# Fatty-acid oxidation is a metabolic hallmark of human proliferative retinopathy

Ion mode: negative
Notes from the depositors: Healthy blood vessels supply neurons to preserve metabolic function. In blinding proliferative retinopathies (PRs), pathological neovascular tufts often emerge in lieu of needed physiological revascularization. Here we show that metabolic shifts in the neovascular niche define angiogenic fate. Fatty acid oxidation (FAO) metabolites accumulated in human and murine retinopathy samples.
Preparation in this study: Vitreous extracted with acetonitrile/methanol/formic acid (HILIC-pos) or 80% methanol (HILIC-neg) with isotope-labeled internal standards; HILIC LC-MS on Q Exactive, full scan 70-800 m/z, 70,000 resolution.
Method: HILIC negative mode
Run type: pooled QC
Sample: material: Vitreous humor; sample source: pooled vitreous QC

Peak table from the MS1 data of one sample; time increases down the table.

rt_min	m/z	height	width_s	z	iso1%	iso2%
4.15	444.242	4.4e5	10	1	20	-
4.15	490.284	1.5e5	9	-	-	-
4.16	327.016	3.4e5	6	-	-	-
4.16	250.037	2.2e5	6	-	-	-
4.16	229.030	1.9e5	4	-	-	-
4.16	341.031	1.6e5	6	-	-	-
4.16	253.021	1.5e5	3	-	-	-
4.16	129.019	1.0e6	2	-	-	-
4.16	325.019	7.4e5	9	-	-	-
4.16	463.265	3.0e5	10	-	-	-
4.16	251.035	2.9e5	6	-	-	-
4.16	117.056	1.5e5	6	-	-	-
4.16	289.909	1.5e5	7	-	-	-
4.17	216.099	4.4e5	5	-	-	-
4.17	116.072	3.2e5	6	-	-	-
4.17	330.754	2.6e5	6	-	-	-
4.17	486.252	1.5e5	6	-	-	-
4.17	92.931	4.1e5	4	-	-	-
4.17	204.981	2.5e5	9	-	-	-
4.17	247.054	1.8e5	5	-	-	-
4.17	92.932	1.7e5	4	-	-	-
4.17	251.042	1.4e5	5	-	-	-
4.18	128.892	1.4e6	2	1	16	-
4.18	288.909	1.3e6	9	-	-	-
4.18	222.950	9.1e5	4	-	-	-
4.18	212.928	5.9e5	5	-	-	-
4.18	164.836	3.5e5	12	-	-	-
4.18	224.948	3.1e5	4	-	-	-
4.18	130.996	2.3e5	5	-	-	-
4.18	132.996	1.4e5	3	-	-	-
4.18	442.677	2.5e5	5	-	-	-
4.18	300.928	1.9e5	3	-	-	-
4.18	364.890	1.9e5	1	-	-	-
4.18	213.074	1.9e5	3	-	-	-
4.18	388.713	1.5e5	2	-	-	-
4.19	100.497	2.1e5	3	-	-	-
4.19	446.671	1.8e5	5	-	-	-
4.19	141.011	7.8e5	3	-	-	-
4.19	160.062	2.2e5	4	-	-	-
4.19	168.914	1.9e5	4	-	-	-
